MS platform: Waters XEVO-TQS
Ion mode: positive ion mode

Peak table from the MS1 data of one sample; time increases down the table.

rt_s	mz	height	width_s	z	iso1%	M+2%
725	519.754	6.6e5	51	-	-	-
725	509.897	5.8e5	25	-	-	-
725	563.794	4.8e5	54	-	-	-
728	564.114	8.5e5	63	-	-	-
731	179.126	1.3e6	19	-	-	-
731	466.241	1.3e6	22	-	-	-
731	492.934	9.0e5	28	-	-	-
731	178.806	8.7e5	47	-	-	-
731	564.242	7.0e5	32	-	-	-
731	508.296	4.9e5	25	-	-	-
731	492.678	4.7e5	32	-	-	-
734	181.111	8.0e5	41	-	-	-
734	395.634	7.4e5	44	-	-	-
734	144.939	5.3e5	32	-	-	-
737	304.732	1.3e6	38	-	-	-
737	332.835	1.2e6	51	-	-	-
737	178.742	7.8e5	35	-	-	-
737	139.945	6.4e5	63	-	-	-
737	520.523	6.2e5	32	-	-	-
737	144.747	5.7e5	35	-	-	-
741	395.186	1.2e6	32	-	-	-
741	279.317	1.2e6	22	-	-	-
741	492.806	7.9e5	108	-	-	-
741	428.921	6.0e5	32	-	-	-
741	514.698	4.9e5	25	-	-	-
741	163.889	4.2e5	19	-	-	-
741	504.584	4.0e5	25	-	-	-
744	304.796	9.1e5	35	-	-	-
744	267.858	7.5e5	19	-	-	-
744	304.924	5.6e5	13	-	-	-
747	507.016	6.4e5	28	-	-	-
747	465.664	6.0e5	76	-	-	-
747	466.049	6.0e5	41	-	-	-
750	180.855	1.3e6	35	-	-	-
750	476.291	1.3e6	16	-	-	-
750	370.988	7.9e5	22	-	-	-
750	333.667	6.6e5	22	-	-	-
753	304.284	3.7e6	13	-	-	-
753	304.540	2.4e6	16	-	-	-
753	180.919	1.1e6	51	-	-	-
753	520.075	6.7e5	44	-	-	-
753	492.742	6.4e5	57	-	-	-
753	279.381	5.8e5	41	-	-	-
756	303.964	1.9e6	38	-	-	-
756	395.442	9.3e5	22	-	-	-
756	427.833	6.0e5	16	-	-	-
756	465.921	5.5e5	28	-	-	-
760	336.868	9.0e5	51	-	-	-
760	515.018	7.0e5	19	-	-	-
760	181.239	5.2e5	47	-	-	-
763	520.267	9.3e5	25	-	-	-
766	161.777	1.2e6	16	-	-	-
766	279.253	1.1e6	108	-	-	-
766	305.436	9.4e5	73	-	-	-
766	304.988	7.9e5	38	-	-	-
766	427.769	7.2e5	25	-	-	-
766	519.818	7.1e5	35	-	-	-
766	360.234	5.3e5	47	-	-	-
766	428.025	4.8e5	19	-	-	-
769	139.753	7.5e5	35	-	-	-
769	360.042	6.3e5	16	-	-	-
769	358.825	6.0e5	19	-	-	-
769	360.490	6.0e5	35	-	-	-
769	422.712	3.9e5	19	-	-	-
772	507.464	9.1e5	35	-	-	-
772	180.791	7.0e5	41	-	-	-
772	465.793	5.6e5	35	-	-	-
775	395.058	1.6e6	41	-	-	-
775	145.195	8.5e5	32	-	-	-
775	563.986	8.2e5	47	-	-	-
775	422.456	7.6e5	82	-	-	-
775	180.663	6.9e5	28	-	-	-
779	305.372	1.3e6	73	-	-	-
779	161.969	9.4e5	41	-	-	-
779	507.976	8.8e5	28	-	-	-
779	532.044	6.9e5	16	-	-	-
779	421.560	6.6e5	25	-	-	-
779	178.870	5.8e5	32	-	-	-
782	508.168	1.5e6	16	-	-	-
782	575.892	7.8e5	19	-	-	-
782	162.161	6.2e5	25	-	-	-
782	179.254	6.0e5	47	-	-	-
785	421.944	1.8e6	35	-	-	-
785	421.624	1.2e6	44	-	-	-
785	304.924	9.4e5	28	-	-	-
785	162.033	9.1e5	28	-	-	-
785	371.180	7.9e5	35	-	-	-
785	519.882	7.0e5	47	-	-	-
785	180.855	6.7e5	66	-	-	-
788	279.061	1.2e6	51	-	-	-
788	178.934	8.5e5	51	-	-	-
788	564.370	5.1e5	41	-	-	-
788	359.018	4.9e5	35	-	-	-
788	514.890	4.0e5	28	-	-	-
791	333.219	1.4e6	32	-	-	-
791	514.569	8.2e5	25	-	-	-
791	564.050	7.5e5	16	-	-	-
794	333.283	1.3e6	19	-	-	-
794	305.564	5.8e5	22	-	-	-
794	520.843	4.3e5	22	-	-	-
798	394.994	1.3e6	38	-	-	-
798	360.682	6.2e5	32	-	-	-
798	563.922	6.1e5	47	-	-	-
798	278.869	5.4e5	47	-	-	-
798	162.289	3.5e5	25	-	-	-
801	395.954	9.0e5	16	-	-	-
801	428.025	9.0e5	16	-	-	-
801	278.613	8.6e5	104	-	-	-
801	161.649	7.2e5	70	-	-	-
801	162.225	6.1e5	25	-	-	-
804	508.424	9.8e5	35	-	-	-
804	564.242	5.8e5	51	-	-	-
804	178.614	4.8e5	35	-	-	-
807	507.400	1.0e6	44	-	-	-
807	395.762	8.4e5	28	-	-	-
807	161.841	8.4e5	25	-	-	-
807	520.010	6.5e5	89	-	-	-
807	144.811	4.9e5	32	-	-	-
810	305.500	7.6e5	70	-	-	-
813	161.777	6.6e5	22	-	-	-
813	492.678	6.1e5	51	-	-	-
813	507.272	5.3e5	35	-	-	-
813	358.890	4.9e5	22	-	-	-
813	508.360	4.0e5	19	-	-	-
817	304.220	2.7e6	16	-	-	-
817	493.190	7.4e5	32	-	-	-
817	563.794	6.9e5	32	-	-	-
820	332.579	3.4e6	13	-	-	-
820	336.740	5.3e5	28	-	-	-
820	360.426	4.9e5	35	-	-	-
823	422.200	9.2e5	22	-	-	-
823	520.138	7.6e5	47	-	-	-
823	304.732	5.7e5	19	-	-	-
823	428.985	5.3e5	32	-	-	-
823	427.769	5.2e5	32	-	-	-
826	514.826	9.1e5	35	-	-	-
826	179.062	6.9e5	51	-	-	-
826	181.175	4.6e5	51	-	-	-
829	333.091	1.6e6	19	-	-	-
829	178.870	9.6e5	19	-	-	-
829	507.528	8.7e5	70	-	-	-
829	161.905	5.6e5	16	-	-	-
829	140.137	4.3e5	13	-	-	-
832	178.806	9.4e5	19	-	-	-
832	162.033	8.1e5	28	-	-	-
832	180.727	7.8e5	28	-	-	-
832	304.860	6.8e5	25	-	-	-
832	519.882	6.0e5	28	-	-	-
835	333.347	1.9e6	32	-	-	-
835	520.267	6.4e5	44	-	-	-
835	564.178	6.3e5	19	-	-	-
835	564.306	6.2e5	28	-	-	-
839	305.244	1.0e6	41	-	-	-
839	140.265	7.4e5	63	-	-	-
839	508.232	7.3e5	54	-	-	-
839	359.914	4.7e5	35	-	-	-
839	514.634	4.4e5	38	-	-	-
842	304.668	8.4e5	41	-	-	-
842	178.678	7.1e5	19	-	-	-
842	144.811	4.8e5	22	-	-	-
845	422.328	8.7e5	41	-	-	-
845	305.500	8.5e5	32	-	-	-
845	395.442	6.5e5	38	-	-	-
848	422.008	1.5e6	32	-	-	-
848	507.720	9.7e5	22	-	-	-
848	180.919	8.3e5	35	-	-	-
848	466.305	6.5e5	25	-	-	-
851	508.296	1.1e6	22	-	-	-
851	492.934	9.2e5	66	-	-	-
851	394.610	3.7e5	13	-	-	-
854	161.969	8.9e5	44	-	-	-
854	181.047	7.5e5	63	-	-	-
854	505.736	6.7e5	25	-	-	-
854	396.274	6.3e5	32	-	-	-
858	421.880	8.6e5	51	-	-	-
864	465.921	1.1e6	38	-	-	-
864	508.360	8.7e5	16	-	-	-
864	422.520	6.8e5	22	-	-	-
873	507.848	9.7e5	35	-	-	-
877	493.382	1.1e6	38	-	-	-
877	493.318	4.5e5	19	-	-	-
880	421.944	1.1e6	51	-	-	-
883	422.392	9.4e5	25	-	-	-
886	304.988	3.7e6	22	-	-	-
886	144.811	9.8e5	25	-	-	-
886	119.073	9.5e5	28	-	-	-
886	163.697	9.5e5	32	-	-	-
886	346.150	8.2e5	25	-	-	-
886	358.505	7.7e5	19	-	-	-
889	305.308	5.4e6	19	-	-	-
889	305.244	5.3e6	25	-	-	-
889	305.372	5.0e6	19	-	-	-
889	305.180	4.8e6	25	-	-	-
889	303.708	4.4e6	25	-	-	-
889	333.859	3.8e6	22	-	-	-
889	305.052	3.8e6	28	-	-	-
889	333.795	3.2e6	19	-	-	-
889	334.243	2.3e6	25	-	-	-
889	333.987	2.1e6	28	-	-	-
889	305.628	2.1e6	28	-	-	-
